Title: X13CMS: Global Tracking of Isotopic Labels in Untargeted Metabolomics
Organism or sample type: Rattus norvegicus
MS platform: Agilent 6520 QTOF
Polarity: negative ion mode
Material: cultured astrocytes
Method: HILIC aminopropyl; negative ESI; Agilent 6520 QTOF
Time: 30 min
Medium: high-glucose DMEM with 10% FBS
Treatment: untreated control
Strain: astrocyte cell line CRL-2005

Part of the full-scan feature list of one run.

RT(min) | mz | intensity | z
18.10 | 736.916 | 3.0e3 | -
18.10 | 857.976 | 2.6e3 | -
18.10 | 920.883 | 2.5e3 | -
18.12 | 117.975 | 8.3e3 | -
18.12 | 948.861 | 5.1e3 | -
18.12 | 529.986 | 4.7e3 | -
18.12 | 755.881 | 3.0e3 | -
18.13 | 761.929 | 3.2e3 | -
18.13 | 950.858 | 3.2e3 | -
18.13 | 754.888 | 3.1e3 | -
18.13 | 1066.928 | 2.9e3 | -
18.13 | 1264.872 | 2.5e3 | -
18.13 | 883.939 | 2.5e3 | -
18.15 | 200.971 | 1.4e4 | -
18.15 | 724.902 | 1.2e4 | -
18.15 | 281.980 | 7.5e3 | -
18.15 | 864.865 | 4.3e3 | -
18.15 | 670.942 | 4.2e3 | -
18.15 | 766.896 | 3.8e3 | -
18.15 | 837.882 | 3.4e3 | -
18.15 | 423.939 | 2.8e3 | -
18.15 | 890.412 | 2.6e3 | -
18.15 | 1094.881 | 2.5e3 | -
18.16 | 774.012 | 8.5e3 | -
18.16 | 807.904 | 5.9e3 | -
18.16 | 1042.976 | 4.2e3 | -
18.16 | 767.896 | 3.4e3 | -
18.16 | 696.925 | 3.3e3 | -
18.16 | 505.941 | 3.0e3 | -
18.18 | 1076.920 | 3.9e3 | -
18.18 | 1078.923 | 3.6e3 | -
18.18 | 339.939 | 3.4e3 | -
18.18 | 795.878 | 3.3e3 | -
18.18 | 924.822 | 3.2e3 | -
18.18 | 1028.867 | 3.0e3 | -
18.18 | 785.902 | 2.9e3 | -
18.18 | 818.896 | 2.9e3 | -
18.18 | 801.941 | 2.7e3 | -
18.18 | 859.908 | 2.6e3 | -
18.18 | 961.957 | 2.5e3 | -
18.20 | 503.943 | 4.0e3 | -
18.20 | 587.944 | 3.7e3 | -
18.20 | 775.981 | 3.2e3 | -
18.20 | 1060.837 | 2.6e3 | -
18.21 | 424.933 | 4.4e3 | -
18.21 | 529.985 | 3.8e3 | -
18.21 | 892.899 | 3.7e3 | -
18.21 | 798.988 | 2.9e3 | -
18.21 | 783.873 | 2.8e3 | -
18.21 | 1172.813 | 2.4e3 | -
18.23 | 258.930 | 1.3e4 | -
18.23 | 808.902 | 1.2e4 | -
18.23 | 866.862 | 6.4e3 | -
18.23 | 728.898 | 5.0e3 | -
18.23 | 833.958 | 3.5e3 | -
18.23 | 949.876 | 3.0e3 | -
18.23 | 708.920 | 2.6e3 | -
18.23 | 871.920 | 2.5e3 | -
18.23 | 832.432 | 2.4e3 | -
18.24 | 807.916 | 5.4e3 | -
18.24 | 506.937 | 4.6e3 | -
18.24 | 907.857 | 3.0e3 | -
18.24 | 844.817 | 3.0e3 | -
18.24 | 865.887 | 2.9e3 | -
18.26 | 646.897 | 4.8e3 | -
18.26 | 717.013 | 4.7e3 | -
18.26 | 588.940 | 4.5e3 | -
18.26 | 1088.824 | 3.2e3 | 1
18.26 | 825.867 | 3.0e3 | -
18.26 | 884.937 | 2.9e3 | -
18.27 | 402.974 | 4.4e3 | -
18.27 | 947.883 | 2.7e3 | -
18.27 | 713.872 | 2.5e3 | -
18.29 | 702.858 | 8.7e3 | -
18.29 | 727.922 | 3.9e3 | -
18.29 | 907.871 | 2.6e3 | -
18.29 | 199.978 | 2.6e3 | -
18.29 | 736.909 | 2.5e3 | -
18.30 | 784.861 | 8.2e3 | -
18.30 | 669.971 | 3.8e3 | -
18.30 | 938.958 | 3.7e3 | -
18.30 | 783.886 | 3.1e3 | -
18.30 | 342.010 | 2.7e3 | -
18.32 | 1054.890 | 4.0e3 | -
18.32 | 421.942 | 4.0e3 | -
18.32 | 842.819 | 3.9e3 | -
18.32 | 260.927 | 2.9e3 | -
18.32 | 215.032 | 2.6e3 | -
18.34 | 774.037 | 7.5e3 | -
18.34 | 342.930 | 4.9e3 | -
18.34 | 786.860 | 4.7e3 | -
18.34 | 868.860 | 3.7e3 | -
18.34 | 1006.824 | 3.1e3 | -
18.34 | 761.905 | 2.9e3 | -
18.34 | 392.991 | 2.5e3 | -
18.34 | 1194.839 | 2.5e3 | -
18.34 | 238.968 | 2.4e3 | -
18.35 | 704.856 | 5.0e3 | -
18.35 | 831.969 | 5.0e3 | -
18.35 | 755.874 | 2.9e3 | -
18.37 | 644.899 | 1.2e4 | -
18.37 | 782.861 | 5.7e3 | -
18.37 | 564.896 | 4.4e3 | -
18.37 | 696.921 | 2.5e3 | -
18.37 | 961.950 | 2.5e3 | -
18.38 | 560.898 | 1.1e4 | -
18.38 | 700.859 | 6.3e3 | -
18.38 | 860.905 | 2.9e3 | -
18.38 | 1008.828 | 2.6e3 | -
18.40 | 692.033 | 1.0e4 | -
18.40 | 667.995 | 7.1e3 | -
18.40 | 785.891 | 3.2e3 | -
18.40 | 693.980 | 3.1e3 | -
18.41 | 642.900 | 1.2e4 | -
18.41 | 618.856 | 5.4e3 | -
18.41 | 669.985 | 3.8e3 | -
18.41 | 924.827 | 3.1e3 | -
18.41 | 844.844 | 2.8e3 | -
18.41 | 684.892 | 2.8e3 | -
18.43 | 478.896 | 9.4e3 | -
18.43 | 760.825 | 4.7e3 | -
18.43 | 1018.931 | 3.1e3 | -
18.43 | 867.892 | 3.0e3 | -
18.45 | 727.938 | 4.0e3 | -
18.45 | 506.010 | 3.9e3 | -
18.45 | 482.894 | 3.7e3 | -
18.45 | 843.892 | 3.1e3 | -
18.45 | 663.040 | 2.8e3 | -
18.45 | 926.846 | 2.6e3 | -
18.46 | 762.822 | 3.7e3 | -
18.46 | 400.889 | 3.7e3 | -
18.46 | 737.893 | 2.6e3 | -
18.46 | 821.918 | 2.5e3 | -
18.48 | 562.897 | 1.1e4 | -
18.48 | 398.891 | 1.0e4 | -
18.48 | 586.011 | 7.7e3 | -
18.48 | 320.970 | 5.1e3 | -
18.48 | 424.012 | 4.4e3 | -
18.48 | 621.915 | 2.4e3 | -
18.49 | 924.817 | 3.6e3 | -
18.49 | 783.902 | 2.8e3 | -
18.51 | 365.053 | 6.1e3 | -
18.51 | 645.953 | 3.5e3 | -
18.51 | 752.926 | 2.4e3 | -
18.52 | 758.821 | 3.2e3 | -
18.52 | 761.890 | 2.9e3 | -
18.52 | 741.893 | 2.4e3 | -
18.54 | 480.895 | 8.6e3 | -
18.54 | 889.938 | 2.8e3 | -
18.54 | 611.978 | 2.6e3 | -
18.55 | 253.030 | 6.7e3 | -
18.55 | 730.033 | 4.6e3 | -
18.55 | 856.958 | 3.5e3 | -
18.55 | 701.901 | 2.9e3 | -
18.55 | 693.954 | 2.8e3 | -
18.55 | 739.926 | 2.6e3 | -
18.55 | 669.092 | 2.5e3 | -
18.55 | 1006.813 | 2.5e3 | -
18.57 | 563.966 | 3.6e3 | -
18.57 | 787.963 | 2.8e3 | -
18.59 | 648.037 | 6.2e3 | -
18.59 | 855.995 | 3.3e3 | -
18.59 | 670.929 | 2.9e3 | -
18.60 | 504.015 | 9.7e3 | -
18.60 | 335.032 | 8.0e3 | -
18.60 | 447.054 | 6.5e3 | -
18.60 | 623.991 | 5.0e3 | -
18.60 | 760.816 | 4.9e3 | -
18.60 | 643.964 | 4.6e3 | -
18.60 | 283.053 | 4.6e3 | -
18.60 | 738.983 | 3.4e3 | -
18.60 | 669.975 | 3.0e3 | -
18.60 | 739.911 | 2.9e3 | -
18.62 | 484.036 | 1.1e4 | -
18.62 | 422.015 | 1.0e4 | -
18.62 | 499.037 | 6.1e3 | -
18.62 | 541.993 | 5.5e3 | -
18.62 | 799.864 | 2.6e3 | -
18.63 | 417.034 | 8.5e3 | -
18.63 | 761.868 | 3.1e3 | -
18.63 | 843.857 | 2.4e3 | -
18.65 | 207.068 | 9.2e3 | -
18.65 | 459.990 | 5.8e3 | -
18.65 | 561.971 | 4.9e3 | -
18.65 | 536.854 | 4.8e3 | -
18.65 | 506.012 | 4.0e3 | -
18.66 | 566.037 | 7.7e3 | -
18.66 | 538.852 | 6.0e3 | -
18.66 | 678.814 | 5.6e3 | -
18.66 | 436.019 | 4.3e3 | -
18.66 | 727.929 | 3.2e3 | -
18.66 | 635.032 | 3.1e3 | -
18.66 | 843.871 | 3.1e3 | -
18.66 | 192.066 | 2.8e3 | -
18.66 | 741.905 | 2.7e3 | -
18.68 | 320.032 | 1.1e4 | -
18.68 | 285.099 | 6.7e3 | -
18.68 | 505.091 | 3.7e3 | -
18.68 | 540.852 | 3.5e3 | -
18.68 | 809.905 | 2.8e3 | -
18.68 | 821.887 | 2.6e3 | -
18.68 | 379.068 | 2.5e3 | -
18.68 | 845.913 | 2.5e3 | -
18.70 | 402.034 | 1.2e4 | -
18.70 | 175.042 | 9.1e3 | -
18.70 | 774.968 | 3.8e3 | -
18.70 | 619.926 | 3.0e3 | -
18.70 | 739.895 | 3.0e3 | -
18.70 | 601.944 | 2.7e3 | -
18.71 | 396.893 | 9.8e3 | -
18.71 | 271.085 | 5.0e3 | -
18.71 | 354.018 | 4.3e3 | -
18.71 | 341.091 | 4.1e3 | -
18.71 | 680.814 | 4.0e3 | -
18.71 | 518.019 | 3.6e3 | -
18.71 | 461.069 | 2.8e3 | -
18.71 | 683.941 | 2.7e3 | -
18.73 | 190.014 | 1.1e4 | -
18.73 | 238.029 | 7.3e3 | -
18.73 | 681.948 | 3.4e3 | -
18.73 | 587.092 | 3.0e3 | -
18.73 | 679.874 | 2.7e3 | -
18.73 | 537.928 | 2.7e3 | -
18.74 | 193.053 | 8.3e3 | -
18.74 | 377.990 | 7.2e3 | -
18.74 | 517.946 | 4.0e3 | -
18.74 | 176.927 | 3.9e3 | -
18.74 | 749.982 | 3.7e3 | -
18.74 | 423.091 | 3.7e3 | -
18.74 | 654.769 | 3.6e3 | -
18.74 | 832.925 | 3.6e3 | -
18.74 | 703.900 | 3.2e3 | -
18.74 | 659.904 | 2.8e3 | -
18.74 | 575.905 | 2.8e3 | -
18.74 | 797.862 | 2.8e3 | -
18.74 | 741.887 | 2.5e3 | -
18.76 | 479.973 | 5.1e3 | -
18.76 | 272.016 | 3.1e3 | -
18.76 | 621.920 | 3.1e3 | -
18.76 | 717.866 | 2.7e3 | -
18.76 | 914.900 | 2.4e3 | -
18.77 | 620.855 | 6.8e3 | -
18.77 | 174.930 | 5.4e3 | -
18.77 | 668.011 | 5.0e3 | -
18.77 | 456.851 | 4.9e3 | -
18.77 | 374.847 | 4.7e3 | -
18.77 | 701.914 | 3.2e3 | -
18.77 | 539.926 | 2.9e3 | -
18.77 | 657.893 | 2.8e3 | -
18.77 | 818.779 | 2.5e3 | -
18.79 | 622.854 | 3.5e3 | -
18.79 | 506.004 | 3.1e3 | -
18.80 | 435.948 | 4.1e3 | -
18.80 | 596.810 | 4.0e3 | -
18.80 | 599.947 | 3.7e3 | -
18.80 | 736.775 | 3.4e3 | -
18.80 | 355.943 | 3.1e3 | -
18.80 | 598.809 | 2.9e3 | -
18.80 | 679.862 | 2.7e3 | -
18.80 | 156.966 | 2.5e3 | -
18.80 | 461.990 | 2.4e3 | -
18.82 | 340.013 | 9.9e3 | -
18.82 | 342.010 | 4.0e3 | -
18.82 | 516.806 | 2.8e3 | -
18.82 | 594.813 | 2.7e3 | -
18.84 | 314.891 | 1.4e4 | -
18.84 | 455.929 | 3.0e3 | -
18.84 | 537.930 | 2.9e3 | -
18.84 | 379.988 | 2.8e3 | -
18.84 | 437.946 | 2.7e3 | -
18.84 | 739.880 | 2.6e3 | -
18.85 | 318.886 | 5.0e3 | -
18.85 | 454.851 | 3.8e3 | -
18.85 | 786.846 | 3.0e3 | -
18.85 | 376.845 | 2.6e3 | -
18.87 | 295.988 | 5.9e3 | -
18.87 | 656.770 | 3.5e3 | -
18.87 | 681.935 | 3.2e3 | -
18.87 | 705.960 | 3.1e3 | -
18.87 | 645.960 | 3.0e3 | -
18.87 | 738.782 | 2.9e3 | -
18.87 | 632.722 | 2.7e3 | -
18.88 | 155.001 | 6.6e3 | -
18.88 | 232.888 | 6.2e3 | -
18.88 | 514.807 | 4.0e3 | -
18.88 | 372.849 | 3.7e3 | -
18.88 | 676.817 | 3.5e3 | -
18.88 | 402.968 | 2.8e3 | -
18.90 | 353.945 | 4.6e3 | -
18.90 | 643.970 | 3.8e3 | -
18.90 | 301.095 | 3.5e3 | -
18.90 | 597.881 | 2.5e3 | -
18.91 | 316.888 | 1.4e4 | -
18.91 | 512.809 | 2.4e3 | -
18.93 | 186.037 | 7.1e3 | -
18.93 | 397.971 | 6.3e3 | -
18.93 | 563.970 | 3.2e3 | -
18.93 | 216.061 | 2.4e3 | -
18.93 | 553.861 | 2.4e3 | -
18.95 | 577.901 | 2.8e3 | -
18.95 | 296.925 | 2.7e3 | -
18.96 | 290.847 | 6.9e3 | -
18.96 | 234.885 | 6.0e3 | -
18.96 | 622.861 | 3.0e3 | -
18.96 | 681.922 | 3.0e3 | -
18.96 | 493.903 | 2.7e3 | -
18.96 | 808.873 | 2.6e3 | -
18.98 | 146.982 | 1.4e4 | -
18.98 | 292.844 | 9.3e3 | -
18.98 | 275.106 | 5.5e3 | -
18.98 | 148.980 | 5.1e3 | -
18.98 | 375.924 | 3.7e3 | -
18.98 | 373.927 | 3.7e3 | -
18.98 | 220.033 | 3.4e3 | -
18.98 | 329.902 | 2.6e3 | -
18.98 | 737.834 | 2.4e3 | -
18.99 | 294.841 | 4.6e3 | -
18.99 | 481.969 | 3.8e3 | -
18.99 | 317.966 | 3.5e3 | -
18.99 | 342.929 | 3.3e3 | -
18.99 | 413.901 | 2.4e3 | -
19.01 | 258.011 | 7.1e3 | -
19.01 | 724.888 | 3.3e3 | -
19.02 | 133.980 | 8.0e3 | -
19.02 | 165.970 | 5.2e3 | -
19.02 | 539.928 | 3.0e3 | -
19.02 | 269.086 | 2.7e3 | -
19.02 | 213.988 | 2.5e3 | -
19.04 | 315.969 | 5.2e3 | -
19.04 | 318.885 | 4.2e3 | -
19.04 | 291.925 | 4.1e3 | -
19.04 | 344.136 | 3.9e3 | -
19.05 | 257.073 | 4.4e3 | -
19.05 | 235.964 | 4.1e3 | -
19.05 | 294.094 | 3.1e3 | -
19.05 | 288.073 | 2.7e3 | -
19.05 | 693.817 | 2.5e3 | -
19.07 | 298.112 | 7.6e3 | -
19.07 | 263.050 | 2.8e3 | -
19.07 | 331.899 | 2.7e3 | -
19.07 | 411.902 | 2.6e3 | -
19.09 | 330.121 | 1.1e4 | -
19.09 | 331.129 | 5.0e3 | -
19.09 | 399.968 | 4.4e3 | -
19.09 | 120.054 | 3.0e3 | -
19.09 | 457.926 | 3.0e3 | -
19.09 | 402.956 | 2.5e3 | -
19.10 | 233.967 | 5.8e3 | -
19.10 | 293.922 | 4.1e3 | -
19.10 | 349.883 | 3.0e3 | -
19.10 | 357.129 | 2.6e3 | -
19.12 | 217.030 | 5.6e3 | -
19.12 | 351.880 | 3.6e3 | -
19.12 | 271.944 | 3.2e3 | -
19.13 | 345.001 | 3.7e3 | -
19.13 | 130.957 | 3.2e3 | -
19.13 | 260.009 | 2.9e3 | -
19.13 | 564.926 | 2.5e3 | -
19.15 | 263.045 | 3.2e3 | -
19.15 | 248.043 | 2.7e3 | -
19.15 | 575.900 | 2.5e3 | -
19.16 | 623.982 | 2.7e3 | -
19.16 | 213.985 | 2.5e3 | -
19.18 | 566.025 | 2.6e3 | -
19.18 | 635.849 | 2.6e3 | -
19.20 | 461.979 | 2.9e3 | -
19.20 | 409.839 | 2.5e3 | -
19.21 | 242.074 | 5.4e3 | -
19.21 | 693.810 | 2.7e3 | -
19.23 | 344.058 | 3.5e3 | -
19.23 | 154.027 | 3.3e3 | -
19.23 | 613.029 | 2.9e3 | -
19.23 | 426.058 | 2.8e3 | -
19.24 | 519.934 | 3.2e3 | -
19.24 | 875.509 | 2.8e3 | -
19.24 | 590.981 | 2.7e3 | -
19.26 | 753.773 | 2.8e3 | -
19.27 | 473.070 | 6.4e3 | -
19.27 | 344.984 | 5.8e3 | -
19.27 | 624.895 | 2.8e3 | -
19.27 | 602.888 | 2.6e3 | -
19.29 | 564.938 | 3.3e3 | -
19.29 | 896.703 | 2.5e3 | -
19.30 | 555.072 | 4.0e3 | -
19.34 | 449.026 | 7.9e3 | -
19.35 | 391.068 | 1.1e4 | -
19.37 | 531.028 | 4.9e3 | -
19.37 | 588.984 | 3.4e3 | -
19.37 | 566.939 | 3.2e3 | -
19.38 | 506.983 | 5.2e3 | -
19.38 | 540.883 | 2.5e3 | -
19.38 | 718.808 | 2.5e3 | -
19.41 | 482.937 | 4.4e3 | -
19.41 | 844.554 | 3.5e3 | 1
19.41 | 542.895 | 3.0e3 | -
19.41 | 646.937 | 2.5e3 | -
19.43 | 451.022 | 3.4e3 | -
19.43 | 811.720 | 2.5e3 | -
19.45 | 954.646 | 2.8e3 | -
19.46 | 508.982 | 3.5e3 | -
